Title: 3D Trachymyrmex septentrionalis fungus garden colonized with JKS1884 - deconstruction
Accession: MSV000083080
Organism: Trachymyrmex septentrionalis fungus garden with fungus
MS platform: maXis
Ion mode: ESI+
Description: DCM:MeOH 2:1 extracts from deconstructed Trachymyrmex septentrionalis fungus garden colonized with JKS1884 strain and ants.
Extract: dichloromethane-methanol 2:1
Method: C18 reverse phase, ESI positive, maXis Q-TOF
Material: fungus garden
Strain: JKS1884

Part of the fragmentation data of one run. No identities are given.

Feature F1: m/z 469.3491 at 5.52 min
105.0701 6
107.0531 6
114.0960 6
119.0867 6
133.1021 8
163.0044 6
163.1410 6
185.1346 7
203.1875 7
209.1129 6
216.1819 5
236.1492 14
361.2254 7
469.3458 100

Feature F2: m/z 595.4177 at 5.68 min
169.1354 33
183.1480 31
187.1441 18
197.1270 98
201.1597 32
211.1464 94
259.1300 14
310.2131 100
311.2175 27
324.2303 56
335.1506 20
353.1632 44
381.2887 13
395.2633 34

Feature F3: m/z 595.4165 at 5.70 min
169.1362 14
183.1490 19
197.1290 63
198.1327 7
201.1617 27
211.1434 14
270.1469 10
271.1217 7
310.2123 100
311.2159 16
324.2253 21
367.2610 7
395.2649 32
593.3547 8

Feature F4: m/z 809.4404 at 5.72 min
128.0708 9
185.0935 4
257.1120 97
258.1150 12
266.1499 5
284.1589 16
328.1857 15
356.1806 100
357.1840 22
358.1869 3
369.2125 14
370.2080 4
441.2339 51
442.2352 13

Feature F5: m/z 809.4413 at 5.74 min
128.0725 10
256.1274 5
257.1129 100
258.1145 15
268.1676 4
284.1604 16
328.1841 14
356.1812 95
357.1804 15
369.2115 13
370.1979 21
441.2337 42
442.2388 5
455.2458 6

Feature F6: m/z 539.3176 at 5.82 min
104.1077 9
128.0699 15
146.9818 16
200.1382 12
243.0960 19
256.1307 100
257.1272 19
271.1256 7
285.1943 6
337.2747 12
338.2760 7
355.1984 22
483.2494 84
484.2409 7

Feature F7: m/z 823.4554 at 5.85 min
102.0565 6
142.0876 10
257.1131 25
271.1283 84
272.1306 15
284.1591 14
342.2014 8
356.1813 8
369.2121 16
370.1952 100
371.1992 18
384.2095 5
455.2490 54
456.2494 12

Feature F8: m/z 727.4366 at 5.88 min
201.1587 34
215.1744 30
257.1126 100
271.1276 19
356.1809 74
369.2109 31
370.1962 94
371.2012 16
441.2330 57
455.2486 85
456.2522 20
631.4134 55
632.4164 21
645.4296 36

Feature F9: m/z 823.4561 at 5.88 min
128.0708 6
257.1125 85
258.1164 12
266.1479 5
270.1446 9
271.1294 8
284.1588 13
342.2022 16
369.2126 29
370.1972 100
371.1996 18
454.2646 6
455.2499 57
456.2549 13

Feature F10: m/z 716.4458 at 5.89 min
201.1595 24
257.1126 100
284.1598 26
324.2269 40
356.1811 32
369.2122 70
370.1968 95
371.2007 20
409.2792 70
410.2830 17
441.2338 26
455.2493 80
456.2535 21
692.4349 17

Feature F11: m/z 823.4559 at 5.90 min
128.0712 7
185.0923 3
257.1123 100
258.1152 11
266.1490 4
284.1596 14
342.2004 19
343.2036 4
369.2119 21
370.1960 99
371.1987 21
372.2002 4
455.2480 63
456.2510 17

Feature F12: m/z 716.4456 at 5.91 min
201.1600 22
257.1132 98
258.1165 13
284.1602 24
324.2275 34
342.2024 16
369.2128 63
370.1980 100
371.2009 19
409.2803 55
410.2831 14
455.2501 78
456.2526 19
692.4351 15

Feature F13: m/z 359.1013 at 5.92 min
133.0997 6
221.0000 16
243.9424 4
245.0878 5
284.2033 5
312.2906 4
342.3064 5
357.2607 6
359.1003 100

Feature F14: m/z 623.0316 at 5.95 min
183.1485 11
211.1428 26
324.2273 30
331.9521 13
393.9701 18
409.2802 12
413.9772 15
415.9720 14
455.9878 19
475.9916 22
477.9886 39
540.0055 98
558.0167 36
623.0308 100

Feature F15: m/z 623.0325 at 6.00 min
183.1487 21
211.1443 47
215.1755 13
324.2278 57
393.9699 21
409.2802 24
413.9743 14
415.9713 14
455.9870 20
475.9932 20
477.9894 35
540.0052 100
558.0150 29
623.0317 99

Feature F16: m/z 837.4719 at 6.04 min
142.0871 11
257.1133 8
266.1497 5
271.1283 100
272.1321 12
284.1597 15
356.2161 14
369.2128 18
370.2021 7
384.2116 86
385.2146 19
455.2481 5
469.2645 54
470.2678 13

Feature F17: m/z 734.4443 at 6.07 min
215.1752 42
257.1129 73
258.1161 10
270.1451 12
342.2014 13
369.2123 18
370.1967 98
371.2002 19
384.2209 10
455.2491 100
456.2512 25
469.2691 9
645.4308 62
646.4337 25

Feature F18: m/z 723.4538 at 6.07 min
211.1434 10
215.1752 23
257.1128 82
284.1602 22
324.2269 35
342.2018 15
369.2122 58
370.1968 100
371.2000 19
409.2798 59
410.2824 15
455.2489 83
456.2528 21
692.4340 16

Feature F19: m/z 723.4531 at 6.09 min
215.1753 29
257.1124 87
271.1281 14
284.1601 28
324.2271 39
342.2017 17
369.2120 61
370.1968 100
371.1981 23
409.2799 57
410.2842 15
455.2493 72
456.2516 19
692.4344 13

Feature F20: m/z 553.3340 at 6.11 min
101.0727 3
102.0561 7
128.0703 14
142.0870 4
215.1377 5
243.1338 4
257.1130 100
258.1167 10
270.1435 22
342.2021 9
369.2134 5
370.1969 28
371.1989 6
469.2691 4

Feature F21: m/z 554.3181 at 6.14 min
102.0563 14
128.0717 22
215.1399 6
242.2826 4
243.1321 6
247.1301 3
257.1132 100
258.1161 13
270.1453 4
342.2035 6
369.2113 3
370.1960 24
371.2030 5
469.2639 4

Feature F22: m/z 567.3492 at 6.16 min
101.0720 9
114.0927 7
142.0863 27
159.1113 4
197.1288 3
214.1526 11
242.1491 18
256.1311 5
270.1452 100
271.1490 12
323.2072 4
341.2176 7
383.2238 19
384.2289 5

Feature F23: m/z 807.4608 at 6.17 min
128.0709 8
169.0961 6
257.1122 100
258.1158 15
268.1647 18
342.2008 19
343.2034 3
353.2178 15
354.2191 4
370.1962 95
371.1991 18
372.2010 4
455.2488 58
456.2520 14

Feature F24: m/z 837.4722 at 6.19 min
102.0568 4
142.0864 10
266.1502 4
271.1277 100
272.1307 14
284.1596 14
328.1841 3
356.2169 12
369.2115 14
370.2048 4
384.2111 80
385.2145 15
469.2639 51
470.2672 12

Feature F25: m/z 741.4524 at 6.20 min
142.0873 8
215.1752 49
216.1783 7
271.1280 85
272.1317 13
356.2168 11
369.2124 12
370.2002 9
384.2128 98
385.2153 22
469.2648 100
470.2688 28
645.4304 70
646.4373 25

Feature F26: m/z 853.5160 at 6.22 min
256.1293 14
296.1964 17
355.1967 37
381.2486 31
440.2498 64
441.2528 16
509.3080 17
612.4080 100
613.4095 35
653.3617 53
654.3640 17
724.3995 23
809.4529 31
810.4554 14

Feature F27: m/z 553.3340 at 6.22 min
100.0764 4
101.0727 13
128.0710 14
214.1550 6
228.1339 5
242.1499 5
256.1286 100
257.1313 16
271.1274 5
324.1887 2
341.2171 5
369.2112 18
370.2124 4
468.2759 2

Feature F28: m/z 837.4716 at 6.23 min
142.0867 12
257.1116 14
271.1287 100
272.1314 19
284.1628 12
328.1837 7
356.2179 11
369.2117 15
370.1974 8
384.2129 82
385.2143 16
455.2517 6
469.2637 51
470.2678 13

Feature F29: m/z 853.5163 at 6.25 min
256.1278 24
296.1951 35
355.1975 50
381.2469 45
421.2325 28
440.2495 91
441.2520 21
469.2661 23
612.4066 100
613.4105 35
653.3621 57
654.3629 20
724.3973 23
809.4532 33

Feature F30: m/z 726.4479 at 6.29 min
142.0868 11
201.1597 31
271.1288 96
272.1308 15
353.2184 18
356.2175 14
370.1960 15
384.2121 92
385.2160 23
455.2497 14
469.2650 100
470.2683 26
631.4152 81
632.4175 29

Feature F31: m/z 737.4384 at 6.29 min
271.1278 14
383.2259 6
384.2136 13
385.2153 4
409.2811 8
469.2638 16
470.2676 4
500.2960 5
602.3780 5
734.4309 33
734.9326 28
735.4343 17
735.9330 6
737.4384 100

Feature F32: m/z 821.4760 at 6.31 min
142.0870 11
169.0986 6
257.1128 12
268.1647 16
271.1283 100
272.1313 13
353.2163 14
356.2166 12
370.1968 10
384.2116 74
385.2155 14
455.2480 6
469.2643 43
470.2682 12

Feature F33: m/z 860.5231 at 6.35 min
256.1288 21
296.1961 27
355.1968 53
381.2485 37
440.2489 75
441.2522 19
509.3072 22
612.4073 22
626.4230 100
627.4260 35
653.3605 57
654.3642 20
724.3993 26
809.4517 34

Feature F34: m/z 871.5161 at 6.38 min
256.1294 60
296.1932 42
355.1961 97
381.2516 64
440.2469 87
454.2648 57
509.3080 28
626.4232 100
627.4241 49
634.3861 73
648.4039 51
649.4082 26
667.3765 52
823.4628 35

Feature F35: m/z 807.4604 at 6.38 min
102.0551 3
128.0718 5
169.0980 5
257.1125 100
258.1166 10
268.1671 10
342.1991 12
353.2180 11
370.1949 75
371.2005 15
372.1976 5
454.2668 4
455.2477 34
456.2526 9

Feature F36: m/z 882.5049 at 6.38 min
256.1258 27
296.1936 17
355.1944 33
356.1953 20
381.2525 20
440.2491 52
441.2501 22
454.2666 20
648.4123 100
649.4072 64
660.3980 21
667.3768 22
738.3990 18
882.5019 25

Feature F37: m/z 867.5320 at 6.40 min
256.1299 20
296.1958 23
355.1973 53
381.2464 41
440.2497 70
454.2654 28
509.3062 20
612.4089 20
626.4236 100
627.4263 34
667.3772 53
668.3787 23
738.4158 20
823.4693 24

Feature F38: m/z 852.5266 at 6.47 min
256.1289 24
296.1958 32
355.1974 55
381.2486 54
440.2494 79
441.2518 21
509.3087 24
612.4074 24
626.4234 100
627.4271 36
653.3628 58
654.3633 21
724.3986 24
809.4517 32

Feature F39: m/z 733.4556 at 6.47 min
142.0861 9
215.1754 34
268.1643 6
271.1291 91
272.1323 13
353.2180 16
356.2179 14
370.1950 7
384.2131 100
385.2158 22
469.2660 91
470.2695 22
645.4330 74
646.4372 29

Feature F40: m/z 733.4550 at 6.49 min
215.1752 45
257.1125 16
271.1289 99
272.1306 15
353.2174 16
356.2182 15
370.1942 19
384.2117 100
385.2134 20
455.2494 17
469.2645 90
470.2700 24
645.4317 62
646.4370 23

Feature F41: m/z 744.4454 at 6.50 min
215.1773 35
271.1251 14
319.2215 32
384.2220 29
409.2773 15
444.3036 18
469.2667 23
483.2783 13
599.5007 13
600.5064 16
645.4424 20
741.4425 29
741.9485 32
744.4449 100

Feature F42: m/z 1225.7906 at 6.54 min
242.1504 6
353.2152 5
375.2943 4
384.2156 6
460.2153 5
469.2641 20
483.2790 6
542.3500 4
564.3355 4
568.3336 4
649.3293 4
821.4643 7
1222.0039 7
1225.7959 100

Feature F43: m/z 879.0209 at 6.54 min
256.1288 24
296.1970 23
355.1968 36
369.2113 24
454.2653 100
455.2664 29
626.4236 35
627.4247 25
634.3884 32
648.4069 47
649.4031 20
667.3802 26
681.3931 40
682.4018 22

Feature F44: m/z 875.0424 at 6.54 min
256.1292 21
296.1957 15
355.1965 46
381.2501 25
442.2665 13
454.2655 100
455.2679 25
509.3074 16
626.4235 74
627.4257 26
681.3931 50
682.3937 18
752.4323 14
837.4842 18

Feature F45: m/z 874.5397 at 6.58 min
256.1289 23
296.1952 22
355.1970 57
356.1996 14
381.2485 27
442.2638 17
454.2649 100
455.2679 24
509.3058 15
626.4246 65
627.4271 21
648.4058 17
681.3935 44
682.3958 14

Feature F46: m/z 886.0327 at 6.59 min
211.1449 17
256.1273 42
296.1977 21
355.1971 63
454.2663 100
455.2672 28
468.2760 17
648.4052 89
649.4071 25
667.3831 16
681.3908 42
682.3913 20
752.4366 17
837.4807 21

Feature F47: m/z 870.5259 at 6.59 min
256.1298 29
296.1955 33
355.1970 50
369.2123 37
381.2486 37
440.2493 25
454.2651 100
455.2697 26
626.4246 57
627.4203 25
648.4025 60
667.3776 43
681.3909 36
823.4642 23

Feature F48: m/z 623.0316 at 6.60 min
183.1487 10
211.1442 23
324.2277 26
331.9532 12
393.9712 25
413.9756 13
415.9727 12
455.9884 18
475.9927 24
477.9890 43
540.0058 100
541.0109 13
558.0172 35
623.0329 100

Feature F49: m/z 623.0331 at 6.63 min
211.1437 16
324.2266 19
331.9539 10
351.9581 8
393.9692 22
413.9772 14
415.9749 15
455.9877 18
475.9939 22
477.9890 35
540.0063 98
541.0082 11
558.0167 34
623.0319 100

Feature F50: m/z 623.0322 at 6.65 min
289.9448 6
331.9532 11
351.9590 8
393.9694 18
413.9762 14
415.9727 12
455.9885 18
457.9807 6
475.9922 20
477.9879 39
540.0045 98
541.0079 12
558.0160 29
623.0309 100

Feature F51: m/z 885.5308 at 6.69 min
270.1454 26
296.1971 23
369.2154 38
370.2155 11
381.2471 11
454.2670 73
455.2654 22
626.4276 14
648.4056 100
649.4086 28
681.3954 51
682.3971 19
837.4864 17
838.4940 10

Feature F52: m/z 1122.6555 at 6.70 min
270.1433 14
369.2114 47
370.2187 12
454.2626 100
455.2682 25
468.2904 15
469.2805 14
582.3211 28
681.3978 64
682.4008 47
683.3981 10
752.4253 22
837.4709 35
838.4725 10

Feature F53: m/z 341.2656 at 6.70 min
95.0848 7
107.0846 8
136.9237 7
163.1472 7
173.1375 7
176.0826 11
184.0298 7
193.0768 7
210.1913 7
283.2576 17
284.2588 8
295.2451 7
322.3461 8
341.2670 100

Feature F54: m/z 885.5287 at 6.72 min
270.1456 30
296.1985 26
369.2158 100
454.2684 36
455.2721 20
468.2800 78
469.2779 25
596.3425 18
634.3915 73
635.3942 22
648.4122 64
649.4055 39
681.4084 34
695.4183 20

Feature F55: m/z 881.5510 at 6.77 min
256.1301 28
270.1428 20
296.1942 32
369.2155 39
381.2504 47
437.3566 32
454.2658 32
468.2797 100
469.2866 33
626.4242 70
627.4203 26
648.4041 26
695.4119 29
696.4162 20

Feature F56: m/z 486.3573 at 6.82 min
145.1023 8
155.0826 6
157.1035 21
159.0804 6
173.0957 16
175.1137 6
187.1163 8
263.0459 56
264.0534 7
319.1085 82
320.1112 21
375.1698 100
376.1797 13
431.2330 9

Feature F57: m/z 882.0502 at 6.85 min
270.1439 21
296.1981 21
369.2134 48
370.2144 14
381.2484 34
442.2670 17
468.2800 100
469.2843 31
509.3129 15
596.3417 12
626.4231 56
627.4321 25
695.4095 42
696.4131 14

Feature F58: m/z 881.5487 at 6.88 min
270.1473 32
296.1994 19
369.2136 31
381.2477 20
383.2273 22
395.2654 17
442.2752 27
454.2625 43
468.2807 100
469.2834 20
626.4292 58
640.4306 27
681.3926 18
695.4106 31

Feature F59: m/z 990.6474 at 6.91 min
165.0926 3
197.0781 4
220.1423 3
245.1172 3
337.2759 3
360.2158 3
409.1926 5
441.1904 4
533.7580 3
744.5040 13
745.4979 3
930.6232 5
988.6464 4
990.6517 100

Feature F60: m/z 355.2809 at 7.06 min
100.1147 4
258.1759 2
282.3087 3
296.3295 51
297.3349 14
311.2914 5
338.3773 100
339.3821 19
355.2812 24

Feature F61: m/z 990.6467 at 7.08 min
515.3383 1
519.2011 1
519.2589 9
520.2649 2
744.4965 8
745.5048 3
746.5003 1
930.6316 2
931.6234 1
931.6492 1
988.6230 1
990.6474 100

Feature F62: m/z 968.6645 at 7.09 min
255.1688 32
270.2174 20
340.2575 33
346.2576 17
368.2537 100
369.2555 24
453.3076 84
454.3076 30
497.2802 58
498.2847 16
510.3314 82
511.3328 25
519.2615 16
623.4114 17

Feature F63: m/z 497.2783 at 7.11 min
123.1151 5
151.0783 5
177.0900 5
214.1259 4
244.1024 4
323.1989 4
330.1652 4
346.1447 4
353.9937 4
441.2148 29
442.2180 8
477.2957 7
495.3052 4
497.2821 100

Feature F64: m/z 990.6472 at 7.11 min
175.0866 3
289.1523 3
377.3216 7
454.2920 3
478.3084 3
481.3414 3
497.2727 4
515.3267 4
519.2620 13
531.2900 3
532.2965 3
744.5090 7
745.4967 4
990.6446 100

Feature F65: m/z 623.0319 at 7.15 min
289.9416 8
331.9528 11
351.9606 8
393.9689 24
413.9759 15
415.9718 15
455.9875 17
457.9819 8
475.9937 22
477.9887 44
540.0064 100
541.0081 12
558.0172 36
623.0312 96

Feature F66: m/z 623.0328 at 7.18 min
289.9424 7
331.9539 10
351.9581 8
393.9694 22
413.9764 13
415.9713 14
455.9866 19
457.9824 7
475.9917 22
477.9895 39
540.0068 95
541.0082 11
558.0159 36
623.0314 100

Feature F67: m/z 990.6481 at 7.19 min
159.1151 1
377.3208 2
455.2380 1
470.3267 1
471.3380 1
526.3529 2
531.2818 1
533.3019 1
744.4978 9
745.5043 3
832.5308 1
930.6384 2
931.6154 1
990.6472 100

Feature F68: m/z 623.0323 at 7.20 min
331.9531 11
351.9599 8
353.9566 6
393.9720 17
413.9748 14
415.9720 11
455.9869 17
457.9810 5
475.9941 21
477.9888 38
540.0059 97
541.0096 11
558.0170 31
623.0330 100

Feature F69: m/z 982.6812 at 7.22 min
213.1968 9
255.1705 20
270.2169 16
340.2595 34
341.2605 8
346.2583 15
368.2542 100
369.2574 23
467.3230 94
468.3251 27
516.3634 9
524.3442 75
525.3469 21
637.4314 18

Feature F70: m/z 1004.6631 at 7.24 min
184.0754 1
247.2311 1
449.2913 1
497.3249 1
548.3252 1
758.5121 10
759.5217 2
760.5190 1
846.5457 1
944.6514 2
945.6329 1
946.6263 1
1002.6475 5
1004.6616 100

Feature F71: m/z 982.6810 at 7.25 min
255.1669 17
256.1723 9
270.2121 18
340.2610 33
346.2619 9
368.2527 100
369.2566 19
467.3220 76
468.3252 22
524.3430 49
525.3407 18
526.3522 8
637.4314 13
736.5241 9

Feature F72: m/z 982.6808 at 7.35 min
213.1959 8
255.1697 30
270.2168 22
340.2576 36
341.2606 8
346.2570 12
368.2536 100
369.2566 21
467.3223 68
468.3258 19
516.3644 8
524.3448 59
525.3495 15
637.4295 12

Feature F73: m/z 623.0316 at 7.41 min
289.9438 7
331.9532 11
351.9601 7
393.9697 20
413.9759 15
415.9723 15
455.9890 18
457.9846 6
475.9933 24
477.9886 44
540.0064 100
541.0090 13
558.0177 32
623.0323 94

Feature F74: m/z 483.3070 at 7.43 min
97.0683 4
228.2329 3
228.2719 4
284.3313 7
293.2101 3
325.3145 3
357.2390 62
358.2439 16
375.2447 4
465.3265 4
480.5515 43
481.3153 4
481.5517 57
483.3056 100

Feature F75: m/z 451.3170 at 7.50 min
107.0836 19
134.1025 19
135.1198 15
150.0674 31
200.2367 24
202.1054 22
215.1877 16
284.3289 23
323.2344 14
324.2480 26
338.2023 16
340.3968 24
342.2556 26
451.3157 100

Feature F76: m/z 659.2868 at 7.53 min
114.1001 1
123.1189 1
147.1160 1
184.0713 1
198.0848 1
208.2054 1
293.0854 1
296.0620 1
303.1736 1
475.3863 1
520.4999 2
521.5065 1
583.2444 2
659.2867 100

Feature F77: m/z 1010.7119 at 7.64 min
213.1959 10
255.1696 18
270.2194 19
340.2567 26
368.2530 100
369.2596 16
374.2863 14
467.3218 71
468.3242 16
487.3721 6
524.3434 68
525.3490 17
544.3925 8
637.4230 12

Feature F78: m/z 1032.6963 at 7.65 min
493.2337 1
501.3496 1
574.3961 1
591.3687 1
601.3799 1
637.4351 1
737.6224 1
758.3886 1
758.5250 5
759.5234 2
760.5247 1
944.6644 1
1030.6932 2
1032.6971 100

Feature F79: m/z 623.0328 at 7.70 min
289.9417 7
290.9259 5
331.9537 11
351.9597 9
393.9697 25
413.9756 14
415.9733 13
455.9864 18
475.9938 22
477.9887 36
540.0062 100
541.0085 12
558.0162 33
623.0320 95

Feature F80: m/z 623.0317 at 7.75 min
289.9426 7
331.9553 13
351.9606 10
393.9688 21
413.9763 15
415.9720 14
455.9867 21
457.9807 8
475.9926 22
477.9891 40
540.0060 100
541.0077 14
558.0172 33
623.0314 92

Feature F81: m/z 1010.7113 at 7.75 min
213.1945 11
255.1685 28
270.2170 21
340.2603 27
368.2541 100
369.2578 22
374.2899 13
467.3233 67
468.3249 18
487.3707 12
524.3416 59
525.3465 17
544.3922 9
637.4339 10

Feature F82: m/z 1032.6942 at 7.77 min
255.0834 4
259.1694 17
341.1294 4
489.2051 4
561.2722 5
625.5443 3
693.3734 4
694.3605 4
758.5235 5
759.5289 4
970.5922 4
1002.5616 11
1003.5906 4
1032.7006 100

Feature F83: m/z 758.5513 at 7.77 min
138.0916 4
184.0732 100
185.0760 5
236.1496 3
252.2307 11
275.2371 2
290.2479 2
308.2576 3
350.2677 2
498.3765 7
526.4642 2
671.5208 25
672.5264 10
684.5549 3

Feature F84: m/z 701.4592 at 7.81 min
184.0730 100
207.0982 27
211.0567 26
223.1309 28
247.1311 25
263.1267 25
333.2042 22
335.2220 22
391.2453 25
407.2405 20
463.2624 34
475.2678 22
487.2645 46
527.2985 28

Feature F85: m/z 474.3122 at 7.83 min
147.1155 3
174.0300 3
250.0624 38
251.0630 4
306.1240 74
307.1270 12
362.1867 100
363.1899 19
364.1871 2
418.2498 11
419.2513 4

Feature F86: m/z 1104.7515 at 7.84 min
503.3662 7
531.3604 5
543.3612 6
583.3391 5
613.4484 9
614.4466 5
623.3810 5
629.4224 7
631.4584 15
680.6445 14
681.6501 7
682.6301 9
683.6510 8
1104.7506 100

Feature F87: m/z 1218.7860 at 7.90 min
368.2624 1
453.3101 1
510.3312 1
575.4011 1
575.5103 1
623.4160 1
744.4948 7
745.5017 2
746.5178 1
758.6054 1
782.5396 1
972.6305 2
1158.7505 1
1218.7863 100

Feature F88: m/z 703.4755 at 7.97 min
184.0735 100
209.1153 33
247.1305 34
303.1565 35
335.2179 35
351.1759 29
391.2446 30
463.2667 36
486.2939 40
503.2955 31
527.2959 61
597.3761 31
615.3867 64
616.3897 26

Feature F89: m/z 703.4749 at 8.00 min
184.0734 100
185.0769 6
211.0574 7
223.1342 7
335.2188 7
445.2570 5
446.2602 9
463.2650 16
464.2688 5
487.2661 16
488.2697 5
575.3520 7
597.3766 5
615.3866 12

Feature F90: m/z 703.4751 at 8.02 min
184.0735 100
185.0769 5
207.1007 5
263.1269 7
335.2176 5
423.2355 4
435.2349 5
446.2640 5
463.2647 8
487.2663 18
488.2687 5
557.3420 9
575.3549 11
615.3860 4

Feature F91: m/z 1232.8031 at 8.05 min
184.0744 13
575.4354 7
575.4959 31
576.5035 15
577.4966 5
716.5359 5
758.5118 5
758.6033 7
760.5473 6
782.5396 10
786.5953 5
804.5446 10
805.5442 6
1232.8102 100
